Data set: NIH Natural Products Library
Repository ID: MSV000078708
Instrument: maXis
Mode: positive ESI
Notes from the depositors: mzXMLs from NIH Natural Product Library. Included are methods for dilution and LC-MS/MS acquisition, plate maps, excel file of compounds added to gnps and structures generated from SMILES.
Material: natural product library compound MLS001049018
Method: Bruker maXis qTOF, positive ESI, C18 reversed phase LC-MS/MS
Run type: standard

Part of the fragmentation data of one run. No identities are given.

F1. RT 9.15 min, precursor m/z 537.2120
95.9331 → 183
102.9155 → 200
129.9913 → 180
132.9924 → 203
140.0331 → 183
145.0111 → 197
369.2009 → 999
370.2123 → 346
496.5182 → 187
514.0233 → 180

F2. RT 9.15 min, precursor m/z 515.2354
104.9993 → 248
115.0211 → 347
117.0190 → 91
118.0093 → 90
133.0288 → 127
143.0148 → 999
144.0180 → 125
145.0147 → 96
161.0236 → 130
513.4053 → 106

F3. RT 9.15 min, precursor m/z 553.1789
162.9401 → 373
226.9512 → 358
299.3482 → 291
313.1819 → 500
465.2168 → 313
518.8311 → 395
549.8125 → 313
550.6351 → 999
551.3350 → 298
551.4077 → 403

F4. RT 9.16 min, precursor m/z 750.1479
653.3125 → 78
693.3441 → 229
694.3555 → 143
695.3370 → 74
695.3505 → 92
696.3395 → 88
709.3765 → 999
710.3811 → 596
711.3760 → 627
712.3775 → 219

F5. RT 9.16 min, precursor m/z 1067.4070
313.1779 → 75
537.3883 → 72
538.4011 → 70
539.3876 → 68
551.4060 → 88
552.4161 → 46
553.3663 → 999
554.3704 → 293
555.3671 → 196
556.3657 → 122

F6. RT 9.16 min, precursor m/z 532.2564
105.0011 → 450
115.0212 → 289
119.0146 → 148
143.0159 → 999
144.0229 → 256
161.0276 → 279
227.1982 → 155
329.2198 → 145
369.2052 → 145
469.7049 → 174

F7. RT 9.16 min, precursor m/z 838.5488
158.9660 → 330
226.8953 → 245
226.9514 → 999
228.9626 → 221
235.1595 → 240
294.9405 → 467
357.1519 → 259
362.8805 → 254
362.9285 → 551
537.4002 → 405

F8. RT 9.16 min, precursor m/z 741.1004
158.9628 → 999
225.1359 → 489
226.9527 → 550
229.1225 → 469
415.3163 → 469
537.3948 → 724
539.4041 → 520
594.2882 → 459
738.5211 → 734
739.4885 → 500

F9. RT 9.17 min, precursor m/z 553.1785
124.9961 → 346
177.1095 → 346
466.3086 → 333
528.2837 → 426
528.6328 → 346
531.3691 → 286
550.5044 → 320
550.6312 → 999
551.3613 → 386
551.6219 → 866

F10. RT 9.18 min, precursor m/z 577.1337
143.0190 → 110
168.9352 → 260
186.9442 → 186
240.9598 → 999
242.9576 → 184
244.9563 → 133
409.1403 → 178
411.1413 → 182
573.7000 → 121
575.2885 → 123

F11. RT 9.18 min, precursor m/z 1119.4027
471.1017 → 67
537.3937 → 999
538.3969 → 339
539.3910 → 144

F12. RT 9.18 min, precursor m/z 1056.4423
537.3953 → 999
538.3982 → 889
539.3961 → 324
540.3969 → 88

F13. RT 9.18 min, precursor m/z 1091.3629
226.9464 → 94
240.9581 → 137
242.9573 → 133
409.1458 → 394
410.1467 → 113
411.1458 → 141
577.3320 → 999
578.3328 → 423
579.3355 → 488
580.3409 → 111

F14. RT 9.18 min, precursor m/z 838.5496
158.9654 → 405
226.9515 → 999
227.9522 → 308
295.0872 → 175
299.2041 → 160
362.9298 → 683
430.9137 → 249
431.9104 → 175
518.6733 → 156
789.8743 → 182

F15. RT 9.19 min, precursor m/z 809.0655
158.9650 → 472
194.2308 → 306
218.9971 → 319
226.9537 → 999
265.9561 → 435
333.9513 → 306
537.3996 → 368
538.3961 → 380
539.3828 → 576
687.5891 → 343

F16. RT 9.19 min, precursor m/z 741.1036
158.9625 → 999
181.0480 → 176
181.0914 → 243
225.1095 → 180
226.9500 → 281
253.0720 → 185
430.9224 → 185
499.0813 → 210
537.3930 → 243
579.3293 → 214

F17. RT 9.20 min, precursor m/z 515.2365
105.0021 → 258
115.0215 → 413
116.0241 → 51
119.0193 → 47
133.0333 → 125
140.8681 → 44
143.0169 → 999
144.0189 → 113
145.0136 → 57
161.0256 → 141

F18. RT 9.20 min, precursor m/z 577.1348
168.9396 → 188
186.9478 → 256
223.2407 → 195
240.9596 → 999
242.9543 → 735
409.1510 → 180
410.1501 → 199
411.1452 → 310
531.9970 → 218
575.3965 → 295

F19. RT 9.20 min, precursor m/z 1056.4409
537.3947 → 999
538.3973 → 773
539.3954 → 317
540.3961 → 90

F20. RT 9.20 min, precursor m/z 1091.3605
240.9593 → 273
306.8916 → 81
409.1461 → 292
410.1447 → 95
411.1430 → 185
412.1533 → 67
577.3318 → 999
578.3360 → 312
579.3328 → 400
580.3318 → 115

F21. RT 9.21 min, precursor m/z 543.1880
129.0062 → 525
162.9351 → 999
164.9343 → 698
180.9457 → 698
216.9889 → 655
275.0587 → 629
329.1086 → 801
509.1517 → 568
540.4034 → 672
541.4199 → 792

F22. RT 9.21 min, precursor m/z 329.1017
102.9168 → 380
116.9296 → 439
134.9418 → 615
138.9307 → 366
162.9339 → 420
169.0142 → 235
180.9459 → 999
188.9633 → 240
196.9262 → 240
240.2780 → 258

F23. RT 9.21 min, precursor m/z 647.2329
118.1348 → 575
121.0123 → 999
137.0104 → 545
158.9649 → 706
235.0574 → 848
296.8741 → 525
347.1761 → 595
441.2891 → 706
537.5568 → 575
601.3298 → 918

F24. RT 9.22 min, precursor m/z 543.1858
134.9423 → 395
162.9367 → 704
164.9340 → 491
180.9471 → 999
182.9421 → 398
216.9841 → 398
222.9945 → 367
330.1328 → 532
332.1177 → 357
540.3932 → 838

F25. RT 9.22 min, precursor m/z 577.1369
168.9393 → 401
170.9312 → 246
222.9445 → 417
240.9561 → 999
242.9592 → 689
409.1478 → 582
411.1436 → 310
413.1492 → 256
557.6149 → 347
557.6572 → 320

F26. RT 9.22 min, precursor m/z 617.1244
162.9410 → 412
180.9474 → 367
216.9891 → 429
230.9969 → 377
240.9588 → 999
242.9543 → 364
329.1142 → 748
331.1057 → 374
409.1438 → 561
578.3351 → 367

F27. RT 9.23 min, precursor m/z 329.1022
118.9227 → 376
134.9432 → 632
144.9319 → 399
162.9389 → 999
164.9316 → 509
180.9454 → 839
182.9380 → 651
190.9476 → 449
194.9246 → 394
224.9965 → 417

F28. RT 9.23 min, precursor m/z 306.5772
116.9306 → 468
118.8584 → 531
135.9836 → 648
143.9987 → 648
153.0226 → 500
160.9393 → 627
162.9322 → 999
164.9558 → 563
166.9378 → 489
212.2367 → 765

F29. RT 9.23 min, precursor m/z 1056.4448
537.3939 → 999
538.3966 → 917
539.3959 → 374
540.3931 → 94

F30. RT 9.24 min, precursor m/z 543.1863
160.9304 → 196
162.9356 → 221
164.9295 → 303
180.9435 → 999
216.9837 → 319
218.9737 → 205
220.9784 → 242
234.9886 → 201
329.1087 → 251
540.3937 → 413

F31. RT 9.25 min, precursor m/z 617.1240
168.9402 → 490
180.9482 → 375
204.9716 → 415
214.9482 → 375
236.9748 → 455
240.9586 → 929
242.9551 → 535
329.1040 → 999
411.1345 → 375
577.3336 → 909

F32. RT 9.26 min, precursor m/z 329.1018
102.9135 → 541
134.9431 → 949
136.9341 → 381
144.9328 → 386
158.9758 → 491
162.9370 → 966
164.9312 → 585
172.9386 → 513
180.9492 → 999
220.9795 → 359

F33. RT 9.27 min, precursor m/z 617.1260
164.9518 → 258
180.9464 → 285
240.9586 → 999
242.9574 → 232
259.0322 → 241
331.1011 → 277
400.1412 → 201
577.3210 → 361
578.3504 → 224
580.3510 → 235

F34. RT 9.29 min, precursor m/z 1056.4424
537.3927 → 999
538.3974 → 905
539.3947 → 315
540.3942 → 123

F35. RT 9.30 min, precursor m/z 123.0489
104.9098 → 525
106.0627 → 422
107.0735 → 999
107.0962 → 463
120.0809 → 155

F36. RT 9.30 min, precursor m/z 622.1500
191.1225 → 309
199.0390 → 416
236.9882 → 329
240.9614 → 349
242.9562 → 999
244.0346 → 349
411.1392 → 811
538.4014 → 396
578.3466 → 322
579.3308 → 684

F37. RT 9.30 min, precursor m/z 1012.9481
226.9436 → 999
236.9238 → 330
250.8690 → 330
306.8287 → 349
366.8684 → 398
388.8328 → 340
537.4005 → 407
543.3726 → 359
576.6487 → 349
661.3727 → 340

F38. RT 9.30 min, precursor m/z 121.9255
106.0653 → 999
107.0694 → 406
120.0853 → 494

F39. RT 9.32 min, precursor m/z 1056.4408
537.3950 → 999
538.3985 → 990
539.3950 → 418
540.3961 → 165

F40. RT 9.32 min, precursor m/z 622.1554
182.9405 → 435
191.9383 → 452
218.9560 → 529
232.9920 → 444
242.9577 → 999
369.2060 → 461
411.1510 → 785
537.3930 → 700
578.3358 → 435
579.3379 → 555

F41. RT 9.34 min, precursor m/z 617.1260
162.9151 → 476
202.9616 → 626
219.0061 → 389
240.9585 → 999
329.1062 → 468
385.1730 → 396
409.1494 → 452
411.1446 → 412
577.3312 → 531
579.3298 → 412

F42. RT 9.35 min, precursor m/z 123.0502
106.0678 → 401
107.0747 → 999
108.0812 → 206
119.1648 → 284

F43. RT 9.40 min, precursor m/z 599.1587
126.9528 → 572
179.9893 → 475
234.9922 → 718
247.0254 → 543
252.9988 → 795
310.7458 → 495
385.1638 → 437
385.1689 → 815
386.1665 → 999
404.1875 → 475

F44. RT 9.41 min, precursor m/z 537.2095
144.9580 → 856
222.7534 → 809
236.0028 → 840
281.8036 → 999
356.9904 → 809
370.2134 → 777
386.1807 → 777
407.8106 → 872
428.2653 → 809
453.9023 → 809

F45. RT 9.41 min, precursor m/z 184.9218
98.9630 → 496
99.9689 → 293
100.9304 → 325
101.9567 → 318
115.9637 → 407
115.9791 → 280
116.9718 → 999
126.9683 → 356
131.9548 → 331
135.9715 → 267

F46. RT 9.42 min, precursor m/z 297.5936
99.1290 → 419
105.8661 → 526
131.9159 → 482
144.9603 → 999
156.8526 → 482
165.8902 → 464
186.9198 → 375
198.9716 → 446
232.9218 → 616
234.9920 → 437

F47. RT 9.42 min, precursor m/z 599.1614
110.9741 → 629
128.0428 → 629
216.9856 → 604
232.9309 → 555
378.8434 → 716
385.1714 → 999
386.1793 → 937
489.2324 → 592
498.8051 → 592
507.9410 → 592

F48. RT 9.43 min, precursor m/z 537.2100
140.9180 → 443
154.1947 → 426
158.9286 → 712
232.9303 → 999
286.8852 → 599
344.3163 → 469
353.2667 → 478
388.7239 → 434
411.7961 → 426
421.7751 → 469

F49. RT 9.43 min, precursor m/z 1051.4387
537.3928 → 999
538.3950 → 388
539.3996 → 135
540.3923 → 52

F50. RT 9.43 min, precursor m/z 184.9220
98.9618 → 739
101.9498 → 656
114.9566 → 397
116.9504 → 351
116.9710 → 999
118.9420 → 442
118.9659 → 610
126.9668 → 877
127.9664 → 343
130.9476 → 420

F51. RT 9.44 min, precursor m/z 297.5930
96.9301 → 457
110.9806 → 504
126.9537 → 523
184.8714 → 542
192.9212 → 476
194.9473 → 485
221.9288 → 504
234.9951 → 999
258.9308 → 533
280.0661 → 504

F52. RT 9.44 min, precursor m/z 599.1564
144.9703 → 999
160.9901 → 655
292.2804 → 687
403.1865 → 601
404.1902 → 752
443.5279 → 601
456.7954 → 580
471.8134 → 687
488.8548 → 591
526.2527 → 612

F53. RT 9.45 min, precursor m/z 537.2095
206.9279 → 597
208.9023 → 634
214.9229 → 999
232.9275 → 609
250.9392 → 926
369.3862 → 609
374.8379 → 695
404.8389 → 597
409.7473 → 707
513.6144 → 950

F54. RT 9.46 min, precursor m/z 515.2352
115.0163 → 525
115.0198 → 301
115.0389 → 352
143.0182 → 999
155.0759 → 371
194.0398 → 301
232.9285 → 730
277.7861 → 359
377.2616 → 307
485.7754 → 327

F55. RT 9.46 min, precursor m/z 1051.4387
361.6846 → 53
369.1949 → 45
499.2466 → 47
534.6138 → 44
537.3972 → 999
538.3989 → 399
538.4863 → 53
539.4016 → 113
717.6006 → 42
884.6520 → 46

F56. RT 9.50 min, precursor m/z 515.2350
124.0812 → 442
143.0196 → 999
299.3009 → 513
307.9289 → 451
329.1247 → 451
357.1416 → 583
365.0459 → 442
379.1077 → 504
484.2630 → 575
497.2340 → 575

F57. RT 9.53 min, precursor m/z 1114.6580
133.0845 → 176
174.0058 → 200
174.9575 → 208
178.0139 → 168
180.0244 → 168
194.0350 → 999
196.0341 → 540
197.0358 → 317
453.1487 → 215
868.4120 → 192

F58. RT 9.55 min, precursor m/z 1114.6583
176.0226 → 123
178.0219 → 98
179.0217 → 118
194.0356 → 999
196.0337 → 650
197.0338 → 110
202.0128 → 95
204.0347 → 125
206.0182 → 95
226.9437 → 105

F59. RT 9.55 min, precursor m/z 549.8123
117.9585 → 734
238.0438 → 780
249.9153 → 812
327.3144 → 937
341.7764 → 765
401.2903 → 999
428.3236 → 765
454.9467 → 890
487.7552 → 874
525.7960 → 796

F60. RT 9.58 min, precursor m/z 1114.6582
147.0360 → 99
175.8431 → 99
176.0094 → 92
192.0182 → 92
194.0373 → 999
195.0375 → 180
196.0326 → 522
196.0603 → 111
612.8251 → 107
922.0071 → 101

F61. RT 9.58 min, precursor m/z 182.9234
97.9696 → 999
101.9348 → 731
101.9477 → 555
110.0265 → 370
113.9642 → 435
128.9408 → 453
130.9919 → 472
132.9422 → 518
142.9666 → 453
167.9192 → 398

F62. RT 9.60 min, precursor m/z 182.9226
96.9691 → 330
97.9687 → 999
98.9607 → 292
100.9405 → 515
101.9468 → 330
112.9601 → 384
113.9598 → 638
138.0666 → 338
141.9593 → 361
165.0915 → 423

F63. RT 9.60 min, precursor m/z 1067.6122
123.9768 → 256
148.9705 → 232
164.9821 → 999
166.9790 → 308
174.9773 → 226
176.9807 → 197
176.9881 → 209
884.7687 → 221
888.1049 → 192
978.9393 → 186

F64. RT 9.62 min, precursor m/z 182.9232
97.9682 → 999
101.9508 → 164
108.9685 → 160
113.9651 → 236
115.9859 → 217
129.0674 → 153
130.9737 → 187
131.9732 → 221
138.9638 → 175
141.9617 → 160

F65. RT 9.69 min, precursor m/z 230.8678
104.9527 → 494
113.9691 → 591
144.9509 → 516
146.9610 → 526
151.9340 → 537
155.1201 → 483
168.9212 → 569
176.8605 → 473
203.8924 → 430
216.0345 → 999

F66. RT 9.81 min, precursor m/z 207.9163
101.9308 → 354
132.9010 → 440
138.9639 → 516
140.9582 → 398
149.9074 → 473
152.0570 → 365
156.9709 → 999
168.9292 → 537
180.8854 → 505
185.9256 → 387

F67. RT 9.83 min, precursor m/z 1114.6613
127.9957 → 281
133.9792 → 224
194.0370 → 999
195.0333 → 255
195.0480 → 276
196.0326 → 328
204.0348 → 239
710.7706 → 281
855.1783 → 270
897.8774 → 219

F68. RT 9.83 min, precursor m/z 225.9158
97.9319 → 552
101.9509 → 999
122.9707 → 552
129.9531 → 510
132.8986 → 458
143.1000 → 468
156.9725 → 801
163.9328 → 437
183.9389 → 479
184.9680 → 572

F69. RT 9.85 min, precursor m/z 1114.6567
172.0265 → 198
194.0325 → 999
195.0304 → 208
196.0377 → 534
211.9999 → 219
548.9083 → 240
568.6436 → 192
728.3072 → 262
823.7288 → 214
1052.4869 → 198

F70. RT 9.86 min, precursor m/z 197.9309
101.9528 → 312
106.9954 → 343
114.9487 → 382
116.9740 → 351
120.9521 → 414
138.9647 → 320
140.9604 → 312
156.9690 → 999
167.0691 → 382
174.9793 → 328

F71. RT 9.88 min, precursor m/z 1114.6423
96.8595 → 344
107.9736 → 299
176.0252 → 223
178.0219 → 337
194.0365 → 999
195.1362 → 229
196.0301 → 884
203.0126 → 248
445.0674 → 293
827.6584 → 248

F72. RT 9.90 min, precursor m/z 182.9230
97.9695 → 999
100.8686 → 437
110.9785 → 583
113.9651 → 364
114.9552 → 437
117.9859 → 364
123.8995 → 385
141.9832 → 385
156.9676 → 448
168.0663 → 385

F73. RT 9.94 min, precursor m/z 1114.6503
96.8575 → 155
167.0125 → 165
176.0463 → 120
194.0373 → 999
196.0324 → 259
642.8289 → 91
689.6992 → 116
719.7551 → 139
816.6443 → 129
922.0414 → 139

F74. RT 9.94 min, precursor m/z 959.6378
107.9632 → 533
439.4711 → 355
480.4683 → 411
520.9830 → 455
607.7018 → 477
619.9105 → 366
678.6679 → 999
728.3129 → 621
819.7298 → 411
827.6467 → 344

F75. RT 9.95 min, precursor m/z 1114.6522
178.0723 → 235
192.0237 → 321
193.0842 → 270
194.0358 → 999
196.0274 → 488
196.1048 → 247
204.0148 → 253
206.0353 → 436
256.0563 → 247
519.3988 → 212

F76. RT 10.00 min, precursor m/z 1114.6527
124.9071 → 383
173.9951 → 383
176.0225 → 439
194.0343 → 999
196.0329 → 420
221.9997 → 775
619.1524 → 345
803.7053 → 280
1001.8381 → 355
1093.5184 → 570
